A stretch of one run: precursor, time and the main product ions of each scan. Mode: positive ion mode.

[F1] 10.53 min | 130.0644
70.078	27
71.063	6
74.034	47
85.114	25
86.123	75
87.042	100
91.105	3
94.995	4
97.132	18
98.104	64
99.082	49
100.004	10
101.033	12
103.110	15
110.047	4
112.085	85
113.059	61
116.062	8
117.100	12

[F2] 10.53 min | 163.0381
89.094	3
131.000	13
133.107	100
134.086	5
135.111	22
145.079	4
149.085	8

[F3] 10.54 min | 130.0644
72.083	4
84.079	100
85.069	10
86.080	17
87.069	16
88.111	14
91.099	4
98.107	11
99.108	5
101.079	3
112.121	16
113.065	8

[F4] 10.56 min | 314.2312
135.141	13
144.093	2
153.147	21
171.114	3
255.226	100

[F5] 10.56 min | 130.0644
58.079	3
84.112	100
85.068	12
86.045	7
87.019	25

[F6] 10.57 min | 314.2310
135.160	13
144.148	2
153.146	20
171.155	3
255.238	100

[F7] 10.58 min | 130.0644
57.007	2
72.071	2
84.105	100
85.089	11
86.078	14
87.021	34
100.060	2
103.009	3
110.118	2
112.124	19

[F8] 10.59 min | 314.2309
135.164	12
153.115	21
171.217	3
255.234	100

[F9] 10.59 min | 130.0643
74.082	10
84.101	100
85.041	13
86.012	13
87.000	32
98.123	14
102.080	50
103.006	4
112.083	19
113.155	16

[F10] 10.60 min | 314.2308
135.118	11
144.122	2
153.126	22
171.147	3
255.223	100

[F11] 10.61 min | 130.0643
84.093	100
85.109	10
86.115	10
87.084	25
88.105	16
91.119	2
97.050	3
99.089	5
103.111	2
113.148	15

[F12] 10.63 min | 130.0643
84.092	100
85.115	8
87.019	29
98.129	12
99.093	8
101.047	3
102.140	33
112.110	14

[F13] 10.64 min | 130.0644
55.971	3
84.078	100
85.053	7
86.116	12
87.013	39
91.121	4
99.020	10
100.115	7
101.015	6
102.132	49
103.143	6

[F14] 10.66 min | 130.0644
84.091	100
85.077	6
86.032	11
87.000	32
97.135	2
98.030	11
99.077	7
101.119	6
102.100	38
112.152	22
113.092	19

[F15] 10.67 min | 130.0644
84.094	100
87.065	30
88.075	13
102.134	49
103.069	2
112.099	19
113.080	12
114.126	3

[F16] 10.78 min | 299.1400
197.112	2
198.120	5
210.172	2
211.154	6
212.126	8
225.171	8
226.169	16
227.178	7
238.160	7
239.175	20
240.166	24
241.143	3
253.246	7
254.203	18
255.221	19
256.198	8
257.173	19
258.153	2
267.212	3
269.163	5
270.276	2
271.229	100
272.220	12
281.266	14
282.203	16
283.161	3
284.188	31
285.230	3

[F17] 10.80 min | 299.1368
198.118	7
210.156	3
211.138	7
212.145	8
225.130	7
226.152	13
227.140	5
238.189	8
239.218	20
240.173	23
241.188	3
253.223	7
254.208	15
255.219	18
256.197	10
257.219	19
258.243	3
267.262	2
269.189	5
271.221	100
272.204	12
281.250	17
282.180	16
283.198	3
284.190	28
285.217	4

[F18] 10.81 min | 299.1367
198.138	5
199.166	2
211.185	6
212.188	7
225.226	7
226.184	14
227.190	5
236.163	2
238.174	7
239.214	17
240.212	22
241.213	4
253.222	6
254.225	15
255.249	19
256.230	8
257.225	21
258.211	3
267.241	3
269.209	4
271.233	100
272.238	12
281.244	15
282.260	16
283.206	3
284.221	29
285.242	4

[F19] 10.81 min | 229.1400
111.150	10
129.074	41
147.060	52
159.046	4
169.201	5
173.185	4
183.183	5
187.176	6
193.193	11
197.100	15
199.045	4
201.233	9
202.149	3
211.126	100
212.256	2

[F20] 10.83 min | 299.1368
197.114	3
198.091	6
210.147	2
211.104	5
212.172	9
225.141	9
226.119	13
227.152	7
236.168	2
238.157	6
239.157	21
240.142	23
241.178	3
253.202	9
254.158	16
255.212	17
256.176	9
257.175	18
267.206	3
269.178	6
270.259	3
271.197	100
272.166	14
281.226	18
282.174	18
283.192	3
284.170	30
285.216	5

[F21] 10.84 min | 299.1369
197.138	2
198.116	7
210.137	2
211.168	4
212.174	8
225.153	9
226.129	12
227.193	5
236.034	3
238.184	7
239.193	18
240.179	22
241.175	3
253.188	7
254.207	16
255.241	19
256.226	8
257.211	21
267.222	3
269.149	4
271.237	100
272.254	12
281.248	16
282.216	19
283.222	3
284.191	28
285.179	4

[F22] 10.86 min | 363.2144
121.119	12
163.153	3
171.134	4
175.143	4
187.127	3
201.144	3
209.164	5
211.249	3
223.248	5
225.214	6
239.219	4
241.253	8
243.259	4
251.231	8
263.267	4
267.289	31
269.281	15
273.246	4
279.281	9
281.284	15
285.305	7
291.278	17
297.293	22
299.321	6
309.301	59
315.291	7
327.313	100
345.338	53

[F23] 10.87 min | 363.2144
121.108	15
147.159	5
171.158	4
187.134	4
209.167	5
223.191	8
225.187	6
231.232	4
239.273	4
241.196	8
243.297	4
249.249	9
251.196	9
263.256	6
265.268	4
267.250	32
269.250	16
273.284	4
279.279	9
281.291	17
285.244	7
291.288	20
297.277	25
299.338	7
309.295	62
315.334	8
327.310	100
345.324	65

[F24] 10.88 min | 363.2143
121.106	12
147.111	4
171.092	4
187.125	4
209.144	4
223.143	5
225.240	6
231.254	4
239.226	4
241.244	7
243.287	4
249.199	7
251.201	7
263.237	5
267.223	30
269.268	14
273.298	4
279.238	10
281.257	15
285.254	6
291.261	18
297.281	22
299.295	7
300.361	4
309.247	57
315.290	8
327.270	100
345.289	56

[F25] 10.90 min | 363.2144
121.098	12
147.169	4
163.152	4
171.136	4
175.096	5
187.143	4
201.072	4
209.152	5
223.183	6
225.246	5
239.187	4
241.208	9
249.184	8
251.229	7
263.229	5
267.227	34
269.242	14
279.235	8
281.242	17
285.231	7
291.257	17
297.264	20
299.274	6
309.290	62
315.299	8
327.276	100
327.885	5
345.253	64

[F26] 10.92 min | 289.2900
88.108	28
89.070	3
102.120	2
106.134	100
107.103	10
271.316	9

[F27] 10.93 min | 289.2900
88.118	27
89.122	4
102.129	2
106.123	100
107.105	12
270.340	17

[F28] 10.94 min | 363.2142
121.110	12
147.100	5
163.172	4
171.183	4
175.111	4
187.205	4
201.177	4
209.180	5
223.167	6
225.191	6
239.284	4
241.216	10
249.207	8
251.219	9
263.259	5
267.263	30
269.268	16
279.264	9
281.238	18
285.254	9
291.254	18
297.251	23
299.312	7
309.302	67
315.317	9
327.293	100
335.186	5
345.333	63

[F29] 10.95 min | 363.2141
121.080	12
147.159	5
163.090	4
171.103	4
175.138	4
209.124	5
223.106	6
225.158	4
239.136	5
241.235	9
243.160	4
249.212	10
251.207	7
263.215	6
267.238	31
269.234	17
273.232	4
279.213	7
281.219	17
285.245	7
291.221	15
297.262	20
299.330	5
300.360	5
309.234	61
315.226	8
327.252	100
345.286	60

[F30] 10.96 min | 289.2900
88.098	30
89.108	4
102.128	9
106.126	100
107.130	14
244.285	4

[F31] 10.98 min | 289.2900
107.134	100
224.938	4

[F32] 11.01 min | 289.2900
107.131	100
257.212	3
274.317	2

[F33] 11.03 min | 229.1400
110.061	4
129.077	31
141.171	3
147.115	18
169.181	3
173.071	3
176.147	45
183.125	3
185.144	2
187.123	6
193.037	12
194.151	73
197.223	5
199.023	2
201.098	5
211.138	100
212.139	62

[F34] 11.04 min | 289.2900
88.101	40
89.095	4
106.112	100
107.102	11

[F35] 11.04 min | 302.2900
103.085	5
104.112	13
131.094	8
132.120	35
150.092	3
155.157	2
158.144	4
173.153	6
176.146	4
183.185	11
189.173	2
201.176	46
202.166	18
207.191	5
220.244	2
225.219	3
246.285	7
285.241	100

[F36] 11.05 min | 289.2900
88.128	24
89.096	2
102.152	11
106.134	59
107.216	6
244.337	6
270.370	100
271.359	32

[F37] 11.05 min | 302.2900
103.058	7
104.080	18
131.113	12
132.099	51
141.177	3
150.090	5
155.145	4
158.094	6
159.150	2
165.158	3
173.144	8
176.155	6
183.198	14
189.208	2
201.147	53
202.150	22
207.249	7
220.202	3
225.216	3
228.240	5
246.292	12
258.240	3
285.254	100

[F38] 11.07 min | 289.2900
88.159	26
89.156	3
102.167	13
106.145	63
107.162	7
244.356	8
245.416	3
270.380	100
271.376	40

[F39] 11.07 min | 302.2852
90.041	3
103.045	7
104.101	20
115.112	2
131.097	15
132.090	53
141.128	2
150.104	5
155.134	3
158.135	9
165.151	3
173.088	8
176.127	6
183.131	14
201.159	61
202.123	26
207.156	5
219.125	2
220.251	3
225.262	3
228.208	6
246.267	10
258.262	2
285.246	100

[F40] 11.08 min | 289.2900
88.125	41
102.123	20
106.135	100
107.074	8
271.319	40

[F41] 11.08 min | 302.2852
90.118	3
103.100	8
104.084	22
115.096	2
131.107	14
132.098	57
141.094	3
150.141	5
155.117	3
158.205	9
159.151	2
176.169	6
183.119	14
189.192	3
201.162	67
202.154	29
207.213	5
219.262	3
220.173	2
225.161	3
228.217	6
246.285	14
258.265	3
284.329	10
285.251	100

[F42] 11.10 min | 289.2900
99.102	27
118.148	66
119.121	84
135.061	13
144.154	13
149.168	14
163.203	23
165.167	12
173.194	15
184.217	22
190.235	18
201.259	59
204.201	19
205.253	36
225.106	12
227.200	100
229.279	45
239.185	31
247.224	75
257.091	74
259.098	26
260.959	87
272.221	77
273.226	43
274.312	36

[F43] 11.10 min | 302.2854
90.062	2
103.111	7
104.097	22
131.107	16
132.116	62
141.179	3
150.130	5
155.117	4
158.122	9
165.167	3
173.174	9
176.153	7
183.176	17
189.208	3
201.170	73
202.160	31
207.204	5
219.198	2
220.253	4
228.222	6
246.277	13
258.243	2
284.351	12
285.268	100

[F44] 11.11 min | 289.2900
88.123	100
89.088	5
107.110	12
245.299	5
271.325	50

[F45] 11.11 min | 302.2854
90.114	3
104.112	22
115.118	3
131.141	15
132.129	63
141.172	3
150.132	5
155.200	5
158.154	9
159.184	2
165.202	3
173.166	10
176.152	6
183.174	14
189.145	3
201.196	76
202.180	32
207.172	7
219.176	3
220.276	3
225.259	3
228.232	7
246.290	12
258.272	3
284.316	11
285.248	100

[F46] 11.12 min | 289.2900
88.115	44
89.120	2
102.141	21
106.114	100
107.123	5
244.310	13
245.267	2
271.317	24

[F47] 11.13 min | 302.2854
104.118	26
115.133	3
129.173	2
131.148	17
132.128	67
141.082	2
150.120	5
158.190	10
159.126	3
173.129	8
176.086	6
183.144	18
201.186	78
202.159	37
207.158	4
220.189	4
225.177	4
228.244	6
246.276	14
258.256	4
285.268	100

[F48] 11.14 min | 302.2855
90.047	3
103.100	10
104.080	25
115.086	4
129.090	2
131.097	17
132.084	75
141.169	4
150.118	7
155.085	3
158.129	10
159.106	3
165.167	4
170.156	3
173.106	14
176.117	9
183.158	18
189.116	2
201.140	92
202.130	36
207.201	7
219.135	3
220.205	4
225.267	3
228.269	8
246.249	16
258.261	3
285.224	100

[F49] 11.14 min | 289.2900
88.102	41
89.082	4
106.131	100
107.125	10
271.341	53
271.995	2

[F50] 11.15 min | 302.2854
90.024	3
99.083	3
104.079	29
115.153	3
131.103	17
132.075	81
141.110	4
150.103	6
155.116	4
158.155	11
159.103	3
165.159	3
170.211	2
173.124	15
176.142	9
183.144	20
189.221	2
201.161	96
202.145	41
207.258	6
219.137	3
220.237	5
225.191	5
228.197	9
246.247	17
258.164	2
284.354	13
285.232	100

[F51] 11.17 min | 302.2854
90.034	5
103.096	13
104.101	30
115.081	4
129.086	3
131.101	18
132.107	87
141.168	4
150.095	7
155.182	4
157.148	2
158.137	15
159.137	4
165.128	3
173.122	12
176.136	9
183.148	24
189.166	2
201.144	100
202.129	42
207.204	5
219.128	4
220.182	3
225.245	2
228.225	7
246.284	15
258.159	2
285.232	89

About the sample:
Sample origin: Homo sapiens
Mass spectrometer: LTQ Orbitrap Velos (Thermo Scientific)
Material: maternal plasma
Data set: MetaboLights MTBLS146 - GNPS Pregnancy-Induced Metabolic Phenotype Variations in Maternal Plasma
